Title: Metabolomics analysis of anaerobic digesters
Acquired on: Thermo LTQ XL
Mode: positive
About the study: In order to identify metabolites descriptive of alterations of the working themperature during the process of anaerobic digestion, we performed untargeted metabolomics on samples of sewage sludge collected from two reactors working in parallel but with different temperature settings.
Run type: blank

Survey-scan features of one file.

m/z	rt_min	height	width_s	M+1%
104.992	6.47	1.3e4	7	-
325.073	6.47	1.0e4	24	-
300.201	6.47	5.5e3	26	-
123.091	6.48	1.5e5	5	-
368.425	6.48	8.2e3	11	-
634.452	6.48	6.0e3	34	-
64.015	6.50	1.8e5	12	-
290.269	6.50	2.0e4	40	-
146.094	6.50	1.2e4	6	-
357.355	6.50	8.8e3	24	-
82.052	6.50	8.3e3	44	-
496.420	6.50	6.2e3	36	-
88.075	6.51	8.2e4	29	-
81.044	6.51	1.0e4	33	-
164.116	6.51	9.6e3	10	-
326.068	6.51	6.7e3	15	-
130.159	6.53	1.4e5	27	-
165.109	6.53	4.6e4	14	-
164.106	6.53	1.3e4	8	-
370.331	6.53	5.4e3	8	-
330.336	6.55	5.4e4	46	-
287.116	6.55	4.7e4	17	-
164.117	6.55	6.9e3	5	-
100.112	6.56	5.2e3	12	-
114.091	6.58	1.6e4	35	-
242.284	6.59	1.3e5	38	13
260.222	6.59	1.4e4	35	-
212.087	6.59	5.7e3	14	-
286.122	6.59	5.6e3	8	-
356.352	6.61	2.5e4	51	-
102.074	6.61	1.9e4	21	-
316.321	6.61	1.0e4	32	-
329.324	6.61	9.2e3	26	-
373.350	6.61	5.7e3	27	-
79.989	6.62	3.4e5	8	2
197.165	6.62	6.4e3	6	-
60.063	6.64	1.6e4	14	-
114.091	6.64	1.4e4	31	-
267.172	6.64	6.0e3	36	-
258.279	6.64	5.3e3	7	-
96.922	6.65	1.3e4	17	-
178.125	6.67	7.3e3	12	-
105.042	6.67	7.3e3	39	-
95.024	6.67	7.0e3	36	-
164.107	6.70	2.3e4	11	-
372.347	6.70	2.1e4	42	-
286.106	6.70	6.4e3	11	-
165.109	6.71	4.8e4	10	15
268.103	6.71	7.4e3	39	-
212.118	6.71	5.6e3	15	-
123.091	6.74	2.4e5	10	-
118.086	6.74	8.7e4	7	5
359.371	6.74	7.2e3	56	-
408.368	6.74	6.5e3	23	-
60.044	6.76	3.6e5	19	-
59.061	6.76	2.1e4	10	-
331.340	6.76	1.2e4	32	-
151.096	6.76	6.7e3	28	-
199.188	6.76	6.2e3	29	-
178.125	6.78	5.5e3	11	-
79.989	6.79	3.2e5	10	-
302.305	6.79	4.7e4	50	21
326.067	6.79	7.6e3	19	-
468.389	6.82	1.0e4	24	-
286.120	6.82	7.9e3	30	-
570.457	6.82	5.6e3	8	-
163.132	6.82	5.1e3	8	-
123.091	6.84	2.7e5	6	-
455.348	6.84	1.0e4	29	-
634.453	6.84	5.4e3	14	-
74.096	6.87	6.6e4	107	-
373.350	6.87	8.4e3	6	-
399.357	6.87	7.8e3	18	-
258.279	6.88	8.3e3	17	-
178.125	6.88	7.9e3	14	-
120.966	6.88	7.6e3	12	-
611.354	6.88	5.8e3	17	-
143.081	6.90	6.0e3	6	-
164.140	6.90	5.9e3	25	-
111.066	6.93	1.3e4	12	-
400.000	6.93	6.9e3	18	-
370.331	6.93	6.6e3	29	-
60.044	6.94	3.5e5	3	-
246.206	6.94	2.6e5	31	-
230.248	6.94	1.9e4	14	-
81.988	6.94	1.4e4	16	-
123.091	6.96	3.2e5	6	-
164.102	6.96	8.4e3	29	-
524.305	6.96	7.5e3	7	-
197.164	6.96	6.6e3	26	-
452.393	6.96	5.2e3	4	-
79.989	6.98	3.4e5	10	-
118.086	6.98	9.9e4	10	-
146.099	6.98	7.0e3	12	-
384.025	6.98	5.4e3	11	-
286.310	6.98	5.4e3	15	-
325.069	6.99	8.1e3	5	-
164.079	6.99	6.3e3	28	-
326.068	7.01	9.5e3	17	-
128.035	7.01	5.8e3	62	-
64.015	7.02	1.9e5	8	-
164.107	7.02	2.6e4	14	-
172.152	7.02	6.0e3	18	-
60.045	7.02	5.6e3	17	-
611.355	7.04	7.8e3	12	-
80.993	7.04	6.1e3	7	-
165.107	7.07	6.2e3	4	-
139.914	7.07	5.4e3	15	-
287.117	7.08	5.2e4	32	-
165.109	7.10	7.8e4	25	-
290.232	7.10	5.4e3	8	-
164.113	7.14	2.8e4	36	-
131.162	7.14	9.0e3	26	-
391.284	7.14	7.2e3	28	-
164.099	7.14	5.8e3	15	-
83.060	7.16	9.3e3	16	-
164.120	7.16	8.0e3	10	-
143.081	7.16	5.3e3	16	-
166.113	7.16	5.0e3	11	-
79.989	7.17	3.6e5	6	-
288.253	7.17	1.0e4	60	-
104.107	7.17	8.8e3	14	-
415.324	7.17	6.5e3	38	-
212.086	7.17	5.9e3	17	-
267.172	7.17	5.8e3	12	-
109.076	7.17	5.4e3	35	-
177.142	7.17	5.1e3	10	-
130.159	7.19	2.0e5	27	-
64.015	7.19	1.9e5	15	-
79.989	7.20	3.0e5	5	-
325.073	7.20	1.1e4	37	-
111.066	7.20	7.7e3	7	-
289.113	7.20	6.6e3	7	-
217.104	7.20	6.0e3	21	-
111.066	7.22	9.4e3	25	-
101.074	7.22	6.5e3	11	-
178.125	7.24	9.5e3	10	-
194.625	7.24	6.0e3	88	-
194.117	7.24	5.7e3	5	-
166.114	7.24	4.9e3	13	-
112.896	7.27	2.5e4	10	-
195.122	7.27	7.6e3	26	-
609.176	7.27	5.9e3	4	-
79.989	7.28	3.6e5	6	-
118.086	7.28	1.1e5	18	-
232.190	7.28	1.4e4	24	-
159.123	7.28	1.2e4	17	-
286.107	7.28	9.3e3	8	-
146.094	7.28	7.7e3	6	-
97.076	7.28	6.8e3	9	-
364.091	7.28	5.8e3	10	-
325.069	7.28	5.8e3	6	-
50.703	7.28	5.0e3	28	-
274.237	7.30	2.1e4	23	-
104.992	7.30	9.6e3	31	-
114.893	7.30	5.0e3	9	-
64.015	7.31	1.9e5	6	-
81.988	7.31	2.1e4	11	-
102.068	7.31	6.3e3	29	-
60.044	7.33	3.6e5	5	-
140.001	7.33	4.7e4	26	-
164.122	7.33	5.7e3	6	-
67.029	7.33	5.3e3	8	-
399.999	7.36	6.3e3	18	-
194.117	7.36	5.8e3	26	-
81.044	7.37	9.1e3	47	-
326.066	7.39	8.6e3	30	-
512.416	7.39	5.8e3	11	-
399.358	7.42	2.3e4	10	17
166.113	7.42	6.8e3	10	-
80.993	7.42	6.2e3	8	-
419.276	7.43	1.3e4	15	-
217.104	7.43	7.1e3	10	-
158.153	7.43	6.6e3	9	-
164.120	7.43	6.0e3	10	-
457.411	7.45	1.0e4	15	-
164.049	7.45	8.5e3	61	-
289.113	7.45	5.3e3	12	-
64.015	7.46	2.0e5	14	-
287.117	7.48	6.9e4	15	-
286.106	7.48	9.4e3	16	-
260.222	7.49	1.5e4	25	-
104.992	7.49	1.5e4	7	-
60.044	7.51	3.3e5	6	-
262.201	7.51	2.0e4	26	-
325.073	7.51	8.2e3	14	-
344.228	7.51	5.9e3	5	-
74.096	7.52	7.7e4	40	-
192.141	7.52	2.6e4	29	-
202.180	7.52	1.2e4	14	-
96.921	7.52	1.1e4	7	-
268.103	7.52	1.1e4	36	-
83.060	7.52	8.5e3	26	-
165.109	7.54	1.2e5	25	7
118.086	7.54	9.8e4	47	5
81.988	7.54	1.8e4	20	-
105.042	7.54	9.4e3	31	-
197.164	7.54	7.7e3	15	-
611.355	7.54	7.0e3	26	-
226.191	7.54	6.8e3	5	-
246.206	7.55	2.6e5	29	9
56.049	7.55	8.0e3	55	-
82.970	7.55	7.3e3	41	-
281.189	7.55	6.3e3	15	-
164.106	7.58	4.4e4	26	-
124.086	7.58	1.4e4	46	-
123.088	7.58	7.9e3	8	-
212.087	7.58	7.6e3	54	-
81.044	7.60	1.2e4	15	-
111.066	7.60	6.4e3	24	-
151.096	7.61	6.7e3	43	-
166.113	7.61	6.3e3	13	-
177.142	7.61	6.1e3	10	-
64.015	7.63	2.0e5	4	-
326.068	7.63	1.1e4	15	-
166.106	7.65	8.4e4	74	8
155.154	7.65	2.7e4	24	-
111.091	7.65	8.7e3	19	-
138.938	7.65	6.0e3	10	-
287.116	7.66	6.8e4	13	14
146.093	7.66	1.3e4	14	-
286.106	7.66	1.1e4	33	-
164.079	7.66	8.5e3	20	-
225.134	7.66	7.0e3	58	-
268.097	7.68	1.5e4	11	-
97.076	7.68	6.1e3	14	-
64.015	7.69	2.2e5	8	-
165.109	7.69	1.2e5	12	-
112.896	7.69	1.8e4	21	-
286.120	7.69	1.1e4	33	-
111.092	7.69	1.1e4	9	-
411.321	7.69	1.1e4	8	-
356.352	7.69	8.4e3	39	-
96.921	7.69	8.3e3	9	-
459.351	7.69	8.1e3	26	-
149.023	7.69	5.3e3	7	-
79.989	7.71	3.7e5	7	-
124.094	7.71	2.4e4	25	-
102.068	7.71	6.0e3	8	-
182.031	7.71	5.6e3	26	-
104.107	7.72	9.9e3	33	-
263.178	7.72	8.6e3	64	-
343.295	7.72	7.8e3	10	-
95.024	7.72	7.6e3	10	-
524.305	7.72	5.6e3	5	-
391.225	7.72	5.4e3	6	-
107.055	7.72	5.3e3	6	-
144.982	7.75	1.5e4	100	-
164.140	7.75	8.4e3	16	-
164.106	7.77	2.5e4	4	-
178.125	7.77	1.5e4	35	-
325.072	7.77	1.2e4	8	-
326.066	7.77	9.5e3	9	-
146.099	7.77	7.9e3	28	-
289.112	7.77	5.7e3	21	-
163.968	7.77	5.2e3	16	-
100.112	7.78	7.0e3	10	-
468.388	7.78	5.2e3	15	-
164.120	7.80	1.0e4	5	-
120.966	7.81	1.9e4	16	-
219.017	7.83	9.7e3	9	-
166.113	7.83	8.3e3	28	-
268.102	7.84	1.0e4	10	-
109.076	7.87	1.2e4	6	-
178.122	7.89	2.5e4	16	-
81.044	7.89	6.7e3	30	-
273.167	7.89	5.6e3	5	-
230.139	7.89	5.0e3	7	-
165.109	7.90	1.3e5	13	-
192.138	7.90	7.0e3	8	-
182.031	7.90	5.8e3	15	-
89.070	7.90	5.7e3	6	-
192.141	7.92	3.1e4	16	-
158.996	7.92	2.5e4	14	-
95.060	7.93	1.3e4	24	-
326.066	7.93	1.2e4	11	-
207.159	7.93	1.1e4	11	-
325.073	7.93	1.1e4	20	-
281.189	7.93	8.5e3	8	-
104.739	7.93	5.8e3	16	-
123.089	7.95	2.4e4	5	-
83.060	7.95	8.9e3	10	-
243.287	7.95	7.8e3	47	-
372.347	7.95	6.4e3	6	-
194.117	7.95	5.4e3	7	-
609.176	7.95	5.2e3	21	-
56.049	7.96	8.4e3	12	-
104.107	7.96	7.8e3	42	-
97.076	7.96	6.8e3	12	-
101.074	7.96	5.8e3	11	-
95.024	7.98	6.1e3	20	-
286.121	7.99	1.2e4	15	-
123.052	7.99	6.9e3	35	-
172.152	7.99	6.3e3	22	-
164.107	8.01	8.0e4	8	-
164.106	8.01	2.7e4	8	-
326.067	8.01	7.8e3	15	-
60.057	8.02	8.7e3	25	-
171.068	8.02	7.5e3	18	-
79.029	8.02	6.8e3	18	-
547.403	8.02	6.7e3	19	-
199.180	8.02	6.3e3	55	-
286.107	8.04	1.5e4	34	-
482.405	8.04	9.2e3	32	-
124.088	8.04	8.9e3	28	-
503.377	8.04	8.0e3	19	-
165.113	8.05	2.3e5	69	-
146.094	8.05	9.0e3	9	-
151.096	8.05	8.6e3	20	-
167.110	8.05	6.5e3	9	-
81.988	8.07	1.7e4	13	-
111.091	8.07	1.1e4	27	-
123.131	8.07	6.1e3	18	-
64.015	8.08	2.3e5	7	-
192.141	8.08	3.0e4	7	-
109.076	8.08	2.9e4	16	-
123.094	8.08	1.8e4	15	-
97.076	8.08	1.0e4	25	-
77.071	8.08	4.9e3	15	-
146.099	8.10	8.3e3	25	-
56.049	8.10	6.5e3	4	-
60.044	8.12	3.7e5	4	-
163.968	8.12	6.8e3	10	-
114.091	8.13	1.5e4	5	-
232.144	8.13	6.2e3	11	-
443.333	8.13	5.9e3	6	-
150.094	8.13	5.0e3	21	-
60.044	8.16	3.7e5	6	-
165.109	8.16	1.3e5	14	7
411.322	8.16	9.9e3	24	-
164.171	8.16	9.1e3	65	-
194.633	8.16	6.9e3	10	-
281.189	8.16	5.6e3	9	-
213.934	8.16	4.9e3	8	-
192.141	8.18	3.0e4	17	-
83.060	8.18	9.6e3	11	-
267.172	8.19	7.7e3	55	-
438.379	8.21	6.7e3	19	-
96.921	8.22	1.4e4	31	-
151.096	8.22	9.0e3	9	-
59.073	8.22	6.4e3	25	-
261.131	8.22	6.2e3	11	-
100.112	8.22	5.6e3	21	-
73.076	8.24	8.6e3	14	-
455.351	8.24	5.6e3	8	-
114.091	8.25	1.7e4	18	-
288.117	8.25	1.0e4	25	-
82.970	8.25	7.5e3	13	-
178.125	8.27	1.8e4	28	-
164.120	8.27	9.7e3	9	-
87.091	8.27	8.9e3	13	-
378.322	8.27	7.6e3	14	-
164.098	8.27	7.3e3	11	-
77.071	8.27	5.9e3	7	-
107.056	8.28	7.1e3	5	-
270.094	8.30	5.2e3	9	-
107.055	8.31	1.0e4	27	-
83.060	8.31	9.3e3	15	-
60.044	8.33	3.3e5	7	2
64.015	8.33	2.7e5	13	-
268.097	8.33	3.7e4	4	-
95.060	8.33	9.1e3	18	-
254.157	8.33	8.3e3	9	-
438.379	8.33	5.8e3	6	-
140.001	8.34	1.4e5	37	5
164.107	8.34	3.0e4	16	-
81.988	8.34	2.9e4	21	-
129.102	8.34	7.8e3	7	-
79.991	8.34	7.7e3	11	-
105.042	8.34	7.4e3	19	-
286.107	8.36	1.6e4	14	-
164.117	8.36	1.3e4	10	-
95.024	8.36	6.6e3	5	-
164.080	8.37	7.1e3	20	-
503.334	8.37	6.4e3	7	-
65.019	8.37	5.8e3	7	-
81.988	8.39	2.6e4	19	-
140.001	8.40	1.7e5	13	-
81.044	8.40	9.0e3	11	-
87.091	8.40	6.8e3	24	-
74.096	8.43	9.3e4	46	-
294.929	8.43	7.9e3	8	-
98.975	8.43	7.1e3	15	-
109.076	8.45	2.0e4	12	-
164.120	8.45	5.3e3	5	-
102.074	8.46	8.9e3	7	-
503.376	8.46	7.2e3	20	-
354.941	8.48	5.9e3	5	-
95.060	8.48	5.4e3	9	-
64.015	8.49	2.8e5	6	-
309.097	8.49	7.4e3	11	-
165.109	8.51	6.0e4	9	-
104.992	8.51	1.8e4	11	-
105.042	8.52	1.0e4	18	-
104.739	8.52	7.9e3	23	-
123.096	8.52	6.9e3	8	-
60.044	8.54	3.6e5	6	-
96.921	8.54	1.4e4	14	-
269.100	8.54	6.8e3	11	-
97.075	8.54	6.6e3	14	-
